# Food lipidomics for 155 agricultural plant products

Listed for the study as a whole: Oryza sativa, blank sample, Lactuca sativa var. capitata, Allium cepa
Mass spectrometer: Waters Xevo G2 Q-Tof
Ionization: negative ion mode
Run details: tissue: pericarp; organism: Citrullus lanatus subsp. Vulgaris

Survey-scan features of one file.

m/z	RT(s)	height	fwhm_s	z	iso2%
1073.734	386	2.3e2	4	-	-
739.655	386	2.0e2	3	-	-
1065.724	386	2.0e2	4	-	-
1073.753	386	3.4e2	5	-	-
142.886	386	2.9e2	4	-	-
755.648	387	3.0e2	3	-	-
738.662	387	3.0e2	4	1	-
123.058	387	2.2e2	5	-	-
828.638	387	4.7e2	2	-	-
110.037	387	2.0e2	5	-	-
134.036	387	1.9e2	3	-	-
1074.750	388	2.8e2	2	-	-
144.882	388	2.8e2	6	-	-
556.470	388	2.4e2	3	-	-
873.673	388	4.6e2	6	-	-
159.977	388	2.2e2	3	-	-
136.051	388	2.1e2	2	-	-
131.037	388	1.7e2	3	-	-
1090.734	388	3.5e2	2	-	-
1090.717	389	3.2e2	2	-	-
669.457	389	3.0e2	3	-	-
1441.914	389	2.9e2	1	-	-
766.621	389	2.6e2	1	-	-
938.538	389	1.8e2	2	-	-
134.035	389	1.8e2	2	-	-
1032.766	390	5.2e2	2	-	-
1064.713	390	1.9e2	5	-	-
137.010	390	1.8e2	2	-	-
106.040	390	1.7e2	2	-	-
219.843	390	5.5e2	2	-	-
1007.775	390	4.9e2	2	-	-
556.475	390	4.0e2	1	-	-
124.051	390	1.9e2	4	-	-
1033.775	390	3.3e2	2	-	-
877.632	390	2.0e2	2	-	-
137.032	391	2.1e2	1	-	-
870.620	391	5.4e2	2	-	-
873.687	391	3.5e2	3	-	-
195.809	391	5.1e2	2	-	-
160.842	391	3.1e2	2	-	-
255.824	391	2.9e2	2	-	-
1441.920	391	2.4e2	1	-	-
152.047	391	1.8e2	2	-	-
142.880	391	3.7e2	3	-	-
320.715	391	2.8e2	7	-	-
886.686	392	4.8e2	3	-	-
199.803	392	4.3e2	3	-	-
875.648	392	3.9e2	2	-	-
884.635	392	2.6e2	1	-	-
669.440	392	2.3e2	2	-	-
101.934	392	1.9e2	3	-	-
106.043	392	3.1e2	2	-	-
877.660	392	1.7e2	3	-	-
952.632	392	1.6e2	2	-	-
871.641	392	3.3e2	2	-	-
146.876	392	3.3e2	1	-	-
938.529	392	2.7e2	3	-	-
549.524	393	3.5e2	5	-	-
696.645	393	2.5e2	3	-	-
136.055	393	1.7e2	2	-	-
322.713	393	3.5e2	7	-	-
868.591	393	3.1e2	1	-	-
870.617	393	4.3e2	1	-	-
886.699	393	4.0e2	3	-	-
671.471	393	4.0e2	3	-	-
142.882	393	2.9e2	3	-	-
221.845	393	2.5e2	3	-	-
583.468	394	2.5e2	3	-	-
671.463	394	4.0e2	5	-	-
1130.745	394	2.0e2	3	-	-
764.601	394	3.1e2	2	-	-
1095.768	394	2.6e2	3	-	-
199.811	394	2.2e2	2	-	-
1441.875	394	1.7e2	4	-	-
886.671	395	2.5e2	2	-	-
1094.747	395	4.7e2	1	-	-
695.460	395	3.1e2	2	-	-
1445.943	395	4.1e2	2	-	-
121.038	395	2.3e2	2	-	-
123.055	395	1.8e2	4	-	-
127.048	395	1.8e2	3	-	-
138.022	396	1.8e2	4	-	-
124.046	396	3.8e2	2	-	-
136.049	396	1.9e2	5	-	-
106.039	396	1.7e2	2	-	-
199.805	396	3.8e2	6	-	-
187.939	396	2.5e2	2	-	-
107.025	396	2.0e2	2	-	-
1058.780	396	2.4e2	1	-	-
937.541	397	2.7e2	1	-	-
1446.932	397	2.4e2	2	-	-
730.646	397	5.0e2	2	1	-
871.626	397	2.7e2	2	-	-
121.041	397	2.4e2	4	-	-
160.840	397	2.3e2	1	-	-
878.661	397	2.2e2	2	-	-
842.659	397	2.0e2	3	-	-
299.203	398	4.4e2	7	-	-
695.472	398	3.1e2	1	-	-
1058.801	398	3.6e2	2	-	-
669.448	398	3.4e2	2	-	-
1049.737	398	2.0e2	2	-	-
904.683	398	5.3e2	1	-	-
243.902	398	2.6e2	3	-	-
878.690	398	2.5e2	1	-	-
764.602	398	1.9e2	2	-	-
730.635	399	4.4e2	3	-	-
324.715	399	3.6e2	1	-	-
1020.789	399	2.8e2	1	-	-
1094.760	399	2.3e2	2	-	-
1044.753	399	2.3e2	6	-	-
1057.786	399	4.0e2	5	-	-
106.042	399	3.2e2	3	-	-
162.840	399	2.1e2	3	-	-
159.974	399	2.4e2	3	-	-
588.504	399	3.8e2	1	-	-
868.615	399	3.2e2	2	-	-
320.718	399	2.8e2	1	-	-
938.527	400	2.4e2	3	-	-
148.051	400	1.9e2	2	-	-
879.658	400	4.2e2	1	1	-
878.674	400	3.7e2	2	-	-
142.881	400	3.0e2	5	-	-
150.064	400	1.7e2	3	-	-
1446.929	400	2.7e2	2	-	-
134.035	401	3.0e2	2	-	-
905.683	401	2.0e2	2	-	-
187.935	401	2.8e2	2	-	-
1031.797	402	2.2e2	1	-	-
136.052	402	2.1e2	3	-	-
695.462	402	1.9e2	2	-	-
299.199	403	4.8e2	4	-	-
144.881	403	3.6e2	11	-	-
765.633	403	2.7e2	1	-	-
1445.939	403	3.3e2	3	-	-
121.037	403	2.2e2	3	-	-
195.810	403	5.8e2	2	-	-
561.526	403	2.5e2	4	-	-
219.844	404	6.0e2	2	-	-
669.454	404	2.5e2	3	-	-
543.472	404	4.6e2	3	-	-
257.821	404	2.7e2	3	-	-
320.716	404	3.7e2	3	-	-
107.025	404	2.1e2	5	-	-
137.008	404	2.0e2	2	-	-
201.959	404	1.7e2	1	-	-
134.039	404	3.4e2	2	-	-
130.041	404	2.0e2	5	-	-
320.710	405	4.3e2	4	-	-
144.885	405	3.9e2	2	-	-
1444.933	405	3.2e2	3	-	-
142.881	405	2.7e2	3	-	-
243.898	405	2.2e2	1	-	-
544.476	405	2.2e2	3	-	-
913.697	405	1.8e2	1	-	-
199.801	405	5.3e2	1	-	-
142.885	405	1.8e2	2	-	-
107.023	406	2.3e2	1	-	-
259.819	406	1.7e2	2	-	-
195.812	406	6.0e2	2	-	-
693.448	406	2.0e2	3	-	-
257.817	406	2.3e2	4	-	-
221.843	407	4.0e2	3	-	-
124.053	407	2.0e2	2	-	-
494.125	407	3.0e2	2	-	-
144.882	407	3.8e2	2	-	-
1447.913	407	2.6e2	1	-	-
871.628	407	1.9e2	2	-	-
1444.954	408	4.8e2	1	-	-
1097.781	408	1.8e2	1	-	-
697.494	408	2.0e2	2	-	-
937.527	408	1.8e2	6	-	-
320.716	408	2.9e2	2	-	-
106.040	408	2.7e2	2	-	-
324.707	408	2.4e2	1	-	-
219.849	409	4.1e2	3	-	-
204.933	409	3.3e2	3	-	-
144.879	409	3.3e2	2	-	-
221.840	409	2.5e2	2	-	-
485.290	409	1.9e2	3	-	-
695.460	409	1.9e2	2	-	-
938.508	409	1.7e2	2	-	-
146.963	409	2.4e2	3	-	-
671.466	409	1.9e2	2	-	-
137.035	409	1.8e2	2	-	-
1446.940	409	5.5e2	2	-	-
856.689	409	2.3e2	2	-	-
112.999	410	1.8e2	1	-	-
299.202	410	4.5e2	6	-	-
259.816	410	1.7e2	1	-	-
320.715	410	3.1e2	4	-	-
144.881	411	3.9e2	7	-	-
1447.955	411	2.8e2	8	-	-
1097.798	411	2.2e2	4	-	-
124.051	412	3.0e2	4	-	-
871.618	412	2.3e2	3	-	-
551.532	413	4.4e2	3	-	-
691.435	413	1.7e2	3	-	-
560.446	413	5.9e2	4	-	-
695.458	413	2.7e2	2	-	-
